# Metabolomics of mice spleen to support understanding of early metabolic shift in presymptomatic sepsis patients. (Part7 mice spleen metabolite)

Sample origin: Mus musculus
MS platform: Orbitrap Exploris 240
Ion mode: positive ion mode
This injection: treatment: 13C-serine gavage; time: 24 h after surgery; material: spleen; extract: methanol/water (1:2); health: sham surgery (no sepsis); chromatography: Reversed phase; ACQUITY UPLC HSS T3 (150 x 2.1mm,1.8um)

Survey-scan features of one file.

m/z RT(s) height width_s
246.134 259 2.9e5 3
617.735 259 2.8e5 4
395.907 259 1.4e6 3
641.414 259 1.3e6 3
481.313 259 7.2e5 3
619.156 259 4.9e5 3
315.203 259 4.7e5 5
619.406 259 4.1e5 3
193.064 259 4.0e5 3
423.606 259 2.8e5 2
631.410 260 1.7e6 3
474.060 260 1.3e6 3
473.810 260 1.2e6 2
550.690 260 9.1e5 3
481.563 260 7.1e5 3
413.269 260 3.0e5 2
332.218 260 2.9e5 3
167.091 261 4.2e5 5
189.073 261 3.9e5 9
498.322 261 3.3e5 3
310.151 261 3.3e5 3
374.240 261 3.0e5 4
626.407 261 3.0e5 3
629.375 261 2.9e5 3
472.283 261 2.9e5 3
626.157 261 2.8e5 3
319.140 261 1.7e6 3
345.250 261 1.2e6 3
416.571 261 9.3e5 2
450.768 261 2.9e5 3
397.256 262 1.5e6 3
629.798 262 1.1e6 3
199.131 262 9.3e5 3
629.999 262 8.9e5 3
630.903 262 7.0e5 3
190.618 262 6.6e5 3
287.190 262 6.2e5 3
251.166 262 5.8e5 3
525.166 262 5.0e5 3
152.107 262 4.9e5 7
630.199 262 4.5e5 3
146.118 262 4.4e5 8
631.154 262 4.0e5 3
665.423 262 3.7e5 3
586.881 262 3.7e5 3
364.137 262 3.4e5 3
504.723 262 3.3e5 3
786.744 262 3.2e5 3
524.830 262 2.8e5 6
250.080 263 1.0e6 4
495.719 263 9.7e5 3
468.609 263 8.7e5 3
786.995 263 7.3e5 3
787.246 263 6.0e5 3
495.920 263 5.1e5 4
288.166 263 5.0e5 3
326.716 263 4.4e5 3
665.672 263 3.8e5 3
483.636 263 3.1e5 3
655.089 263 2.8e5 3
264.101 263 2.4e6 4
619.146 263 1.9e6 3
618.895 263 1.7e6 3
477.170 263 1.4e6 3
246.145 263 1.2e6 4
495.518 263 1.0e6 3
495.317 263 8.9e5 3
635.399 263 7.6e5 3
825.191 263 4.9e5 3
793.996 263 4.6e5 3
635.599 263 4.5e5 3
635.800 263 4.3e5 3
483.231 263 4.1e5 3
672.923 263 4.1e5 2
499.195 263 3.9e5 3
113.048 263 3.6e5 3
247.075 263 3.5e5 3
794.247 263 3.5e5 4
473.235 263 3.5e5 3
635.198 263 3.4e5 3
229.118 263 3.3e5 4
201.123 263 3.2e5 3
269.113 264 1.5e6 3
274.187 264 1.3e6 3
347.229 264 1.2e6 3
222.656 264 7.6e5 3
403.230 264 7.2e5 3
755.223 264 6.3e5 3
565.324 264 5.6e5 3
603.979 264 5.1e5 4
440.213 264 4.9e5 3
444.209 264 4.4e5 3
204.063 264 3.3e5 3
123.044 265 1.2e6 3
744.255 265 9.4e5 3
147.044 265 9.3e5 3
744.055 265 8.5e5 3
507.991 265 8.0e5 3
754.972 265 8.0e5 3
282.006 265 7.7e5 3
604.379 265 7.6e5 3
584.294 265 6.6e5 2
620.213 265 6.4e5 3
302.219 265 5.6e5 3
744.456 265 5.4e5 3
119.049 265 5.3e5 3
244.159 265 4.2e5 3
451.265 265 3.7e5 4
503.817 265 2.9e5 3
383.204 265 2.3e6 2
292.651 265 1.9e6 3
602.843 265 1.9e6 3
272.124 265 1.5e6 3
402.231 265 1.3e6 3
641.887 265 1.3e6 3
271.140 265 1.1e6 3
472.289 265 9.0e5 3
770.064 265 8.7e5 3
769.863 265 8.0e5 3
770.264 265 7.5e5 3
620.381 265 7.1e5 3
331.234 265 5.7e5 3
515.294 265 5.7e5 3
632.601 265 5.2e5 3
555.696 265 4.3e5 3
632.801 265 4.3e5 2
641.553 265 4.1e5 3
642.222 265 3.9e5 3
620.715 265 3.8e5 3
632.400 265 3.6e5 4
223.075 265 3.5e5 3
527.336 265 3.3e5 3
743.853 265 3.3e5 3
550.477 265 3.2e5 3
769.662 265 3.0e5 3
669.426 265 2.9e5 3
531.899 265 2.9e5 3
550.333 265 2.8e5 3
609.981 265 2.8e5 3
258.181 266 2.6e6 3
590.369 266 2.6e6 2
587.123 266 2.0e6 3
361.245 266 1.8e6 3
586.872 266 1.4e6 3
134.081 266 1.3e6 5
641.720 266 1.1e6 3
469.699 266 7.5e5 3
227.103 266 7.2e5 17
737.353 266 7.1e5 2
629.591 266 6.9e5 3
279.677 266 6.1e5 2
786.987 266 6.0e5 3
144.066 266 5.8e5 5
587.624 266 5.8e5 3
470.100 266 5.8e5 3
630.192 266 5.3e5 3
469.900 266 5.2e5 3
782.161 266 5.0e5 3
524.994 266 4.3e5 3
116.071 266 3.8e5 9
651.408 266 2.9e5 3
233.113 267 2.3e6 3
104.053 267 2.2e6 3
310.522 267 1.4e6 2
158.154 267 1.0e6 3
465.280 267 9.5e5 3
219.098 267 9.3e5 3
665.662 267 8.2e5 3
665.412 267 7.3e5 3
629.991 267 7.0e5 3
622.650 267 6.6e5 3
498.322 267 6.1e5 3
532.731 267 5.0e5 3
388.231 267 4.8e5 2
498.121 267 4.1e5 2
532.931 267 3.7e5 3
159.076 267 3.3e5 3
328.169 267 1.9e6 3
345.225 267 1.6e6 3
618.880 267 1.2e6 3
276.119 267 1.2e6 3
412.923 267 1.1e6 3
430.241 267 8.2e5 3
614.395 267 6.1e5 3
477.281 267 5.0e5 2
622.402 267 4.5e5 4
716.459 267 4.5e5 3
614.538 267 4.3e5 3
613.965 267 3.2e5 3
331.209 268 1.6e6 3
614.252 268 6.8e5 3
258.108 268 5.2e5 3
716.627 268 4.3e5 4
717.588 268 3.8e5 3
637.855 268 3.1e5 3
704.929 268 2.9e5 2
204.087 269 1.9e6 3
236.113 269 1.4e6 3
675.424 269 9.3e5 3
186.076 269 7.1e5 3
675.224 269 6.7e5 3
563.021 269 6.7e5 3
637.038 269 4.3e5 3
604.172 269 4.3e5 3
675.024 269 4.0e5 2
604.373 269 3.8e5 3
562.687 269 3.7e5 3
258.095 269 3.6e5 3
844.029 269 3.3e5 3
754.963 269 3.1e5 3
637.968 269 2.8e5 3
636.913 269 2.7e5 3
637.288 269 2.7e5 3
337.713 269 2.4e6 3
260.197 269 1.6e6 3
152.057 269 5.5e5 3
457.277 269 5.1e5 4
674.420 269 4.9e5 3
186.124 269 4.6e5 2
629.852 269 3.4e5 3
348.070 269 2.8e5 3
233.642 270 2.0e6 3
430.259 270 1.3e6 2
466.277 270 1.0e6 3
444.921 270 6.5e5 2
681.025 270 4.2e5 3
681.226 270 3.5e5 3
567.523 270 3.2e5 3
641.667 270 3.0e5 3
567.353 270 2.9e5 3
374.240 270 2.8e5 3
279.101 271 2.6e6 3
355.544 271 1.6e6 2
717.403 271 1.1e6 3
331.234 271 9.2e5 3
274.187 271 8.7e5 3
249.108 271 5.8e5 2
645.637 271 4.6e5 3
513.333 271 3.4e5 3
645.750 271 3.3e5 3
590.627 271 2.8e5 3
708.091 272 7.6e5 3
648.918 272 6.3e5 3
649.606 272 6.2e5 3
649.806 272 4.5e5 3
565.357 272 3.7e5 3
464.291 272 3.5e5 3
599.386 272 2.9e5 4
649.084 272 1.4e6 3
649.001 272 1.0e6 3
213.134 272 9.1e5 3
649.168 272 8.9e5 4
707.909 272 8.4e5 3
389.240 272 6.9e5 5
708.000 272 6.9e5 4
659.757 272 6.6e5 3
659.673 272 5.4e5 3
708.274 272 5.0e5 3
599.309 272 4.9e5 5
599.231 272 4.8e5 3
778.599 272 4.8e5 3
599.154 272 4.6e5 4
659.589 272 4.5e5 4
707.819 272 4.5e5 4
648.834 272 4.1e5 3
719.641 272 4.0e5 3
778.799 272 3.9e5 3
708.182 272 3.8e5 3
708.366 272 3.8e5 3
778.699 272 3.8e5 3
385.238 272 3.6e5 3
246.145 272 3.5e5 3
609.161 272 3.3e5 3
605.389 272 3.2e5 3
343.234 272 3.0e5 7
650.251 272 2.9e5 3
288.155 273 1.9e6 6
480.285 273 1.4e6 3
431.262 273 5.2e5 3
659.839 273 5.0e5 3
696.445 273 4.1e5 3
719.549 273 3.9e5 3
638.325 273 3.7e5 5
609.083 273 3.3e5 3
778.900 273 3.1e5 4
660.176 273 2.8e5 4
468.601 274 1.5e6 2
244.129 274 1.5e6 3
245.113 274 1.2e6 3
675.417 274 9.4e5 3
562.849 274 7.6e5 4
675.618 274 6.6e5 5
319.161 274 5.8e5 2
638.409 274 5.2e5 5
252.965 274 4.2e5 3
684.710 274 3.8e5 3
627.819 274 3.8e5 5
638.493 274 3.7e5 5
173.092 274 3.5e5 6
675.818 274 3.4e5 3
609.239 274 3.1e5 3
208.653 274 1.8e6 3
290.171 274 1.6e6 3
416.298 274 1.1e6 3
619.625 274 8.3e5 3
200.139 274 7.6e5 3
675.216 274 7.5e5 4
627.736 274 5.4e5 3
843.769 274 5.2e5 3
675.016 274 4.8e5 3
496.102 274 4.1e5 3
562.681 274 4.1e5 3
638.576 274 3.5e5 3
627.985 274 3.4e5 3
843.518 274 3.0e5 3
627.902 274 3.0e5 3
229.118 275 2.3e6 3
619.876 275 1.0e6 3
272.124 275 8.7e5 3
408.190 275 6.9e5 3
657.901 275 6.3e5 3
657.651 275 5.3e5 3
652.411 275 3.8e5 3
147.076 275 3.8e5 3
712.965 275 3.3e5 3
297.108 275 2.3e6 3
346.172 275 2.1e6 3
290.135 275 1.4e6 3
197.090 275 1.1e6 3
249.108 275 1.1e6 3
143.081 275 1.0e6 3
658.153 275 7.7e5 3
282.142 275 5.0e5 3
407.250 275 4.8e5 3
115.087 275 4.6e5 3
648.380 275 4.1e5 3
307.169 275 2.9e5 3
86.096 276 2.3e6 3
215.139 276 8.6e5 3
666.441 276 8.1e5 3
678.019 276 7.6e5 3
255.131 276 7.5e5 3
565.184 276 6.7e5 3
374.240 276 5.5e5 3
666.190 276 5.4e5 2
649.999 276 5.2e5 4
811.995 276 4.9e5 2
811.745 276 4.4e5 3
533.553 276 4.3e5 2
284.122 276 4.3e5 3
345.002 276 4.2e5 2
618.608 276 4.1e5 3
678.219 276 4.0e5 4
533.153 276 3.7e5 2
628.903 276 3.3e5 3
678.423 276 3.2e5 7
394.237 276 3.2e5 3
526.523 276 3.0e5 3
677.823 276 3.0e5 6
461.272 276 2.8e5 3
540.986 277 1.1e6 3
286.685 277 1.0e6 3
112.051 277 9.6e5 3
338.075 277 9.4e5 2
649.798 277 9.3e5 3
649.598 277 9.2e5 3
340.198 277 5.8e5 3
649.396 277 5.2e5 3
683.164 277 5.1e5 3
243.077 277 5.0e5 2
682.914 277 4.5e5 3
533.353 277 3.7e5 4
541.833 277 3.6e5 3
541.656 277 3.5e5 3
402.247 277 3.5e5 3
90.055 277 2.0e6 3
150.058 277 1.4e6 3
277.103 277 1.2e6 2
546.325 277 1.2e6 3
219.098 277 1.2e6 3
241.079 277 7.9e5 3
130.050 277 7.0e5 3
258.108 277 4.5e5 3
471.299 277 4.2e5 3
201.087 277 3.4e5 3
175.090 277 2.8e5 3
222.656 278 1.8e6 3
331.234 278 1.1e6 3
292.151 278 9.5e5 2
564.665 278 9.1e5 3
258.174 278 6.7e5 3
286.187 279 1.5e6 3
260.106 279 8.4e5 3
309.172 279 7.6e5 3
261.090 279 7.4e5 3
629.996 279 5.3e5 3
334.191 279 4.2e5 3
630.196 279 4.2e5 3
613.855 279 4.1e5 3
629.795 279 3.7e5 2
